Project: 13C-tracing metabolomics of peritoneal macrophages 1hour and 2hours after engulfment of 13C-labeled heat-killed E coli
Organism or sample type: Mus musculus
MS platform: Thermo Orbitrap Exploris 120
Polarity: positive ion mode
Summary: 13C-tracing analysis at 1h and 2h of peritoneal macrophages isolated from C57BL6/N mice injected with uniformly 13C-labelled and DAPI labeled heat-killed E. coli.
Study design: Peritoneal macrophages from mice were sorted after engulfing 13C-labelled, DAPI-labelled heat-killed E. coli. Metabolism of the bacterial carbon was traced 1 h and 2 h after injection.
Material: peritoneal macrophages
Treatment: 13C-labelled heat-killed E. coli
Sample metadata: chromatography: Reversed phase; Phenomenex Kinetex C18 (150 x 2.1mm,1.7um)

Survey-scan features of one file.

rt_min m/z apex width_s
1.78 924.740 1.4e5 1
1.78 924.923 1.1e5 1
1.78 169.977 1.1e5 6
1.78 116.524 8.6e4 5
1.78 113.096 2.2e5 2
1.78 158.003 2.1e5 3
1.78 176.972 1.4e5 5
1.78 847.760 1.4e5 2
1.78 126.972 1.3e5 8
1.78 727.082 1.2e5 2
1.78 782.547 1.2e5 2
1.78 283.263 1.0e5 18
1.78 437.275 9.1e4 2
1.79 259.202 5.7e5 1
1.79 459.257 4.8e5 2
1.79 171.099 3.0e5 1
1.79 239.175 2.6e5 2
1.79 141.114 2.0e5 9
1.79 255.157 2.0e5 3
1.79 125.986 1.6e5 6
1.79 203.085 1.4e5 6
1.79 167.999 1.3e5 8
1.79 171.993 1.1e5 4
1.79 141.959 4.6e5 10
1.79 82.537 4.0e5 6
1.79 363.238 3.4e5 3
1.79 195.993 3.2e5 12
1.79 99.014 3.0e5 1
1.79 99.531 1.8e5 5
1.79 159.969 1.5e5 8
1.79 90.008 1.5e5 3
1.79 200.972 1.4e5 24
1.79 73.532 1.2e5 7
1.79 112.519 1.2e5 3
1.79 154.967 1.1e5 3
1.79 300.278 9.5e4 2
1.80 118.086 2.6e5 20
1.80 100.076 2.2e5 15
1.80 293.186 1.5e5 1
1.80 214.141 1.5e5 2
